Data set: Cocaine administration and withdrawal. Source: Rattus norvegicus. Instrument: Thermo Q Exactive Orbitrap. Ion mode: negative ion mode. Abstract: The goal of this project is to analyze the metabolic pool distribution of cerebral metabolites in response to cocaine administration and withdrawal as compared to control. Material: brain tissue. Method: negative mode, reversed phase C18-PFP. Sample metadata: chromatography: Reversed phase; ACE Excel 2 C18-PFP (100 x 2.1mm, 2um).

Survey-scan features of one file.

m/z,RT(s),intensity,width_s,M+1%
168.1,72,5.5e4,2,11
223.0,75,2.9e5,3,11
206.0,75,5.5e4,3,14
242.0,76,7.3e4,2,-
575.3,78,4.4e4,3,15
236.1,80,8.9e4,2,9
130.0,80,2.8e5,2,8
385.3,80,5.0e4,4,21
737.4,80,1.2e5,2,23
344.2,80,4.5e4,2,15
818.3,81,2.6e5,2,19
819.9,81,4.5e4,1,13
278.1,81,2.7e5,2,14
557.0,81,1.6e5,2,23
266.1,81,4.3e4,2,14
899.4,82,4.4e5,2,28
980.4,82,2.8e5,2,31
981.0,82,2.3e5,2,-
318.1,82,1.1e5,1,17
521.9,83,1.3e5,2,23
194.1,83,3.9e4,2,-
243.0,83,1.1e6,2,12
111.0,83,5.8e5,2,-
438.0,83,5.7e4,3,-
486.3,83,4.3e4,3,-
133.1,84,7.1e5,2,8
486.9,84,5.8e5,2,22
377.0,84,5.8e4,2,21
130.0,84,4.3e5,2,7
393.1,84,7.6e4,2,20
220.1,84,7.2e4,2,12
462.0,85,5.5e4,2,-
218.1,85,1.2e6,2,10
437.0,85,2.9e5,3,18
232.1,86,6.6e4,2,14
476.0,86,4.9e4,3,29
257.1,86,8.7e4,2,14
204.0,86,4.7e4,2,19
501.2,87,4.9e4,2,28
384.2,87,7.2e4,2,21
247.0,88,1.3e5,2,10
243.1,88,4.2e4,2,19
443.2,89,2.5e5,1,25
314.2,89,7.1e4,2,14
283.1,89,5.5e4,2,17
216.1,90,4.2e4,2,12
405.1,91,2.7e5,2,19
811.1,91,6.3e4,3,-
673.2,92,1.7e5,1,29
267.1,92,3.6e6,2,12
535.0,92,7.2e5,2,23
802.8,92,4.8e5,2,28
275.1,92,1.9e5,2,13
135.0,92,6.6e4,2,11
208.0,92,6.5e4,2,11
802.2,92,4.8e4,3,-
542.8,92,4.2e4,2,25
429.2,93,1.6e5,2,18
697.0,93,8.2e4,1,36
283.1,94,1.4e5,3,-
380.2,94,1.8e5,2,18
760.9,94,4.4e4,1,35
282.1,95,1.0e6,2,-
565.0,95,1.2e5,2,23
848.0,95,9.6e4,2,29
284.1,95,3.9e4,3,15
412.1,96,8.9e4,2,22
203.0,96,6.6e4,2,21
251.1,97,5.1e4,2,15
344.0,98,6.7e4,2,23
157.1,99,4.3e4,2,14
437.2,99,3.9e4,2,22
933.4,100,5.8e4,2,45
250.1,100,4.1e4,2,-
176.0,100,3.9e4,4,13
369.1,101,1.0e5,2,23
238.0,102,1.4e5,2,17
362.2,104,4.8e4,1,20
267.1,105,2.2e5,2,14
416.2,105,8.5e4,2,23
279.1,105,6.4e4,2,19
535.0,105,4.9e4,1,27
426.1,106,4.5e4,2,22
369.2,107,1.6e5,2,20
292.1,107,4.9e5,2,13
585.1,107,4.7e5,2,26
584.4,107,1.0e5,3,-
207.0,107,7.6e4,2,-
202.1,107,4.9e4,2,12
395.1,108,7.9e4,2,15
233.0,109,6.9e5,2,10
243.1,109,4.1e4,2,19
296.2,110,7.0e4,2,17
364.2,110,4.1e4,2,22
352.0,111,8.1e4,2,21
411.1,112,6.1e4,2,23
453.3,113,1.1e5,2,25
499.1,113,6.9e4,2,22
172.1,113,9.5e5,2,10
171.3,114,1.1e5,2,-
218.1,114,6.7e4,2,16
245.2,114,5.3e4,2,19
345.0,114,4.4e4,1,21
311.0,114,4.4e4,2,19
164.0,115,5.3e5,2,11
369.2,115,4.6e4,2,27
368.2,116,8.7e4,2,-
274.0,116,3.9e5,2,13
217.0,117,1.3e5,2,11
222.0,118,2.4e5,2,14
178.1,118,8.2e4,2,15
489.1,118,5.3e4,2,-
266.0,118,4.7e4,2,-
680.3,119,4.5e4,4,42
345.1,120,8.7e4,2,16
313.1,121,5.4e4,2,19
172.9,122,4.7e4,2,-
235.1,122,7.8e4,2,11
331.1,122,4.8e4,2,17
258.1,123,2.3e5,2,13
337.1,123,4.4e4,2,17
518.2,123,3.6e5,2,24
777.1,123,9.2e4,3,29
680.3,124,4.1e4,2,41
326.1,125,1.4e5,2,18
188.0,126,2.9e5,2,13
363.1,126,1.1e5,2,22
514.9,126,6.1e4,2,30
144.1,126,5.5e4,2,14
518.3,127,5.6e4,3,27
713.0,128,6.0e5,3,35
712.3,128,1.5e5,2,-
743.9,128,5.8e4,2,25
356.1,128,1.7e6,2,16
564.9,128,5.0e5,2,28
727.0,128,4.4e4,2,49
194.1,128,4.1e4,2,19
208.1,129,2.8e6,2,13
417.2,129,7.3e5,2,28
416.3,129,2.7e5,2,-
721.9,129,1.6e5,3,32
563.9,129,8.2e4,3,-
573.4,129,7.1e4,4,-
395.2,129,6.8e4,2,29
439.3,129,4.8e4,2,40
648.4,129,4.4e4,2,54
603.8,129,3.9e4,2,17
365.1,129,6.2e5,2,19
207.3,129,4.0e5,2,-
574.9,129,6.9e4,1,-
415.6,129,5.5e4,2,-
731.2,129,5.3e4,2,47
608.3,129,4.2e4,2,32
412.1,129,3.4e5,2,22
411.2,129,8.8e4,2,-
559.8,129,5.3e4,2,26
568.8,130,9.7e4,2,-
549.2,130,5.0e4,2,27
340.1,130,3.9e4,2,25
203.1,130,2.5e6,2,13
407.0,130,8.1e5,2,24
544.1,130,2.5e5,2,30
429.2,130,8.8e4,2,36
272.1,131,1.4e5,2,13
633.3,131,6.3e4,2,53
427.2,131,5.1e4,2,35
350.2,131,4.7e4,2,20
241.1,131,6.4e4,2,16
222.1,131,4.7e4,2,23
258.1,131,3.8e4,2,13
356.1,133,1.3e5,2,18
416.1,134,4.2e4,2,30
414.2,135,5.0e4,2,25
249.1,136,2.1e5,2,15
499.0,136,5.1e4,2,27
176.0,136,9.6e4,3,10
194.1,138,6.3e5,2,11
122.0,141,4.1e4,2,12
373.1,141,4.1e4,2,22
389.1,143,1.1e5,2,19
269.1,144,5.7e4,2,18
231.1,146,6.7e4,2,18
380.1,150,1.6e5,2,22
221.0,152,5.8e4,2,-
309.1,154,8.3e4,2,17
414.1,156,1.3e5,3,20
225.2,156,5.6e4,22,20
422.1,157,5.8e4,6,-
389.1,158,7.5e5,2,16
194.1,158,7.5e4,2,9
446.1,163,1.7e5,2,24
828.9,163,3.1e5,2,42
814.9,163,5.5e4,4,48
414.1,164,1.4e6,2,22
187.0,164,1.2e5,2,9
355.2,164,5.6e4,2,24
828.2,164,5.5e4,2,-
851.1,164,4.5e4,3,50
378.1,165,4.0e4,2,19
400.2,166,1.1e5,2,24
265.1,169,6.0e4,2,14
337.2,172,6.5e4,2,19
620.2,173,4.1e4,3,54
396.9,173,6.8e5,2,34
398.9,173,4.0e5,2,27
419.1,173,1.2e5,2,27
421.1,173,6.4e4,3,-
336.0,173,4.0e4,2,-
618.2,173,4.0e4,2,64
198.0,173,5.0e6,2,12
471.1,173,2.0e5,2,22
396.3,173,1.6e5,2,-
820.9,173,8.3e4,2,63
818.9,173,7.4e4,2,55
181.0,173,5.5e4,2,9
736.0,175,5.3e4,1,47
537.1,175,9.0e4,2,30
898.1,175,7.3e4,2,40
360.1,176,6.1e5,4,18
245.1,176,2.5e5,2,17
605.9,176,1.2e5,2,38
720.9,176,3.6e5,4,35
723.0,176,2.2e5,4,40
362.1,176,2.2e5,4,13
743.1,176,4.9e4,4,50
745.2,176,4.8e4,4,35
735.9,179,7.2e4,2,36
255.1,180,6.9e5,2,16
750.9,180,2.7e5,2,43
375.2,180,6.4e4,2,20
528.2,181,1.1e5,2,23
726.1,181,8.5e4,2,43
350.1,181,1.5e5,2,21
471.2,181,5.5e4,2,21
265.1,184,1.1e6,2,15
530.9,184,2.9e5,2,27
471.2,184,4.0e4,2,31
293.1,185,1.9e5,2,16
242.0,187,9.2e5,2,15
244.0,187,8.2e5,2,11
486.8,187,2.1e5,2,31
484.7,187,1.3e5,2,-
488.8,187,1.2e5,2,17
226.1,187,1.1e5,2,20
509.0,187,7.7e4,2,28
486.0,187,7.1e4,2,-
511.0,187,4.3e4,2,25
507.0,187,4.2e4,2,49
528.3,188,2.4e5,2,28
337.1,196,2.3e5,2,20
675.0,196,7.3e4,2,45
720.6,204,4.8e4,2,17
895.1,208,4.6e5,2,36
937.3,208,5.4e4,2,18
596.4,208,5.0e4,2,-
866.5,208,4.8e4,2,32
329.3,209,5.0e4,3,29
723.3,211,1.7e5,2,-
578.4,212,5.7e4,2,-
965.0,212,4.0e4,1,20
774.0,212,1.1e5,2,-
723.8,212,6.2e4,2,-
964.4,212,4.5e4,3,-
619.2,212,3.8e4,2,-
451.4,216,1.5e5,2,24
513.1,216,6.2e4,2,-
514.2,216,3.8e4,2,18
915.8,221,5.1e4,3,-
726.8,223,5.1e4,2,-
694.5,223,3.8e4,2,-
257.2,224,4.9e4,2,17
997.8,225,5.9e4,2,30
974.2,228,5.5e4,4,23
969.3,228,7.8e4,2,37
614.8,229,4.8e4,6,36
457.2,229,1.2e5,2,29
987.9,231,8.6e4,4,44
988.3,231,1.0e5,4,15
987.5,231,5.3e4,4,71
597.0,235,1.9e5,2,2
796.1,235,9.7e4,2,-
796.2,235,8.5e4,3,-
269.1,235,4.5e4,2,16
980.7,237,1.1e5,3,29
680.2,238,5.0e4,3,-
991.8,238,3.8e4,3,-
766.4,242,4.0e4,3,-
158.2,244,2.6e6,2,9
157.3,244,5.1e5,2,-
355.2,244,1.2e5,2,21
156.3,244,7.7e4,2,-
487.3,246,8.9e5,2,26
243.2,246,2.8e5,2,5
509.3,246,1.1e5,3,30
975.4,246,1.0e5,2,61
997.4,246,6.6e4,3,57
444.2,247,4.5e4,2,-
283.2,248,2.0e5,2,17
594.2,248,4.9e4,2,28
444.2,250,9.1e4,2,31
393.2,251,2.2e5,2,22
446.3,253,4.2e4,2,28
395.3,255,9.7e4,2,20
285.2,264,4.5e5,2,18
142.2,264,5.7e4,2,-
307.2,264,3.9e4,2,17
395.3,265,5.2e4,2,20
309.2,267,8.3e4,2,21
471.3,267,6.8e4,2,25
444.3,267,6.4e4,2,28
471.3,271,8.9e4,2,31
333.2,272,2.6e5,2,24
341.2,273,4.3e4,2,21
157.1,276,5.9e4,2,16
335.2,277,9.8e4,3,25
293.1,279,5.6e5,2,18
376.9,279,4.4e4,2,29
311.2,280,9.8e5,2,18
155.2,280,9.4e4,2,-
333.2,280,8.6e4,2,18
243.2,281,2.8e5,2,13
305.1,281,4.2e4,2,27
335.2,283,6.4e4,2,21
364.2,283,4.4e4,2,25
357.2,283,4.4e4,3,26
422.2,284,7.3e4,2,30
377.2,284,4.4e4,2,27
380.0,288,1.2e5,2,29
382.0,288,7.4e4,2,26
359.3,288,4.7e4,2,21
374.3,288,3.9e4,2,25
422.2,289,1.2e5,2,33
406.3,289,9.8e4,3,30
999.8,291,3.9e4,2,-
313.3,292,4.2e5,2,21
541.3,292,2.3e5,2,25
277.2,292,6.0e4,2,21
361.3,293,1.1e5,2,23
397.2,293,5.9e4,2,24
394.3,293,5.3e4,2,36
190.2,294,6.2e6,2,10
189.3,294,1.4e6,2,-
242.2,294,5.8e4,3,23
381.1,294,3.8e4,2,22
215.2,294,4.1e4,2,-
241.2,296,3.3e5,3,-
297.2,296,7.2e4,2,-
171.2,296,5.4e4,2,12
422.3,297,1.1e5,2,29
514.4,299,1.7e5,2,31
497.3,299,3.8e4,3,41
401.2,300,5.6e4,3,39
379.3,300,4.4e6,2,20
758.9,300,4.4e5,2,36
781.4,300,2.5e5,2,29
243.2,300,1.7e5,2,-
445.0,300,4.7e4,2,38
241.2,300,2.5e5,2,17
407.3,301,8.7e5,2,24
809.5,301,6.4e4,1,40
491.0,301,6.2e4,2,-
837.6,301,6.0e4,2,65
267.1,301,4.3e4,2,19
223.2,302,1.1e5,2,15
279.2,302,6.8e4,2,22
243.2,303,7.0e5,1,16
293.2,304,4.4e4,3,24
221.2,304,2.0e6,2,14
269.2,304,2.8e5,3,15
316.2,304,4.1e4,3,-
197.1,304,1.4e5,2,14
255.2,304,1.1e5,2,18
327.2,304,6.4e4,2,28
277.1,305,5.5e5,2,18
249.1,306,2.5e5,2,20
315.3,306,4.7e4,2,-
241.2,307,1.4e5,2,-
681.4,307,4.4e4,2,25
271.3,308,3.7e5,3,18
317.2,308,2.4e5,2,20
659.3,308,1.2e5,2,27
295.3,308,2.2e5,3,19
657.3,308,1.8e5,2,25
635.3,309,6.7e5,2,25
267.2,309,5.7e4,2,-
223.2,309,1.8e6,2,17
391.3,309,1.2e5,2,35
247.2,310,1.1e7,1,16
363.3,310,7.9e5,2,21
211.2,310,2.4e5,2,14
494.9,310,1.6e5,1,11
494.2,310,8.4e4,3,-
429.0,310,3.8e4,2,-
199.2,310,1.0e6,1,14
354.5,310,4.7e4,2,-
949.1,310,4.1e4,2,-
661.2,311,4.9e5,2,29
683.3,311,1.3e5,2,27
445.2,311,6.1e4,2,-
285.3,311,4.3e4,2,-
